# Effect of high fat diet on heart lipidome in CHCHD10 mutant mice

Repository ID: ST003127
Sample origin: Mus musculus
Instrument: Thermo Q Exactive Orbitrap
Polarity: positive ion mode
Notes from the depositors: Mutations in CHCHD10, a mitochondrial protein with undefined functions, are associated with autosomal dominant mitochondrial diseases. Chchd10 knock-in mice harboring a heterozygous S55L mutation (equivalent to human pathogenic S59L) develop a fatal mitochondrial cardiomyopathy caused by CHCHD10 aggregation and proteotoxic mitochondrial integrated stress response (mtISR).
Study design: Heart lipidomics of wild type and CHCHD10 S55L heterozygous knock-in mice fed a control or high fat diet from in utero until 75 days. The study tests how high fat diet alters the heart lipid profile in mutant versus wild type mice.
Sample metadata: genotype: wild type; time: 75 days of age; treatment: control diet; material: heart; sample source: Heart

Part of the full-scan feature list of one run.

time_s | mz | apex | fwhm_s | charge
1510 | 537.5229 | 1.9e6 | 7 | 1
1510 | 989.8496 | 1.0e6 | 7 | -
1510 | 819.7770 | 8.8e5 | 7 | -
1510 | 664.4568 | 7.5e5 | 137 | -
1510 | 590.5580 | 7.3e5 | 8 | -
1510 | 980.8096 | 7.0e5 | 7 | -
1510 | 659.5966 | 6.5e5 | 8 | 1
1510 | 997.8970 | 5.7e5 | 16 | -
1510 | 1060.9257 | 4.9e5 | 7 | -
1510 | 1022.9072 | 4.6e5 | 16 | -
1510 | 482.4053 | 4.5e5 | 136 | -
1510 | 550.6281 | 4.4e5 | 14 | -
1510 | 695.0097 | 3.8e5 | 13 | -
1510 | 946.9157 | 3.4e5 | 7 | -
1510 | 969.7528 | 3.3e5 | 16 | -
1510 | 341.3046 | 3.2e5 | 14 | -
1510 | 1102.9225 | 2.9e5 | 8 | -
1511 | 1016.9556 | 5.6e6 | 10 | 1
1511 | 1002.9404 | 3.9e6 | 8 | 1
1511 | 953.7910 | 2.1e6 | 10 | 1
1511 | 990.8837 | 1.5e6 | 8 | 1
1511 | 1022.7938 | 8.3e5 | 11 | -
1511 | 600.5055 | 7.6e5 | 34 | -
1511 | 591.5695 | 5.4e5 | 7 | -
1512 | 810.7894 | 1.8e6 | 8 | 1
1512 | 914.8516 | 1.8e6 | 22 | -
1512 | 565.5521 | 5.2e5 | 8 | -
1512 | 570.4569 | 4.4e5 | 10 | -
1512 | 1044.9271 | 4.1e5 | 11 | 1
1512 | 969.8212 | 3.9e5 | 7 | 1
1512 | 1017.9056 | 3.1e5 | 12 | -
1513 | 605.5497 | 6.2e6 | 10 | 1
1513 | 976.9244 | 5.6e6 | 10 | 1
1513 | 964.8680 | 3.0e6 | 7 | 1
1513 | 633.5809 | 2.8e6 | 8 | 1
1513 | 607.5655 | 2.6e6 | 8 | 1
1513 | 950.9047 | 1.5e6 | 10 | 1
1515 | 927.7759 | 2.8e6 | 10 | 1
1515 | 831.5724 | 3.7e5 | 14 | -
1515 | 339.2889 | 3.3e5 | 11 | -
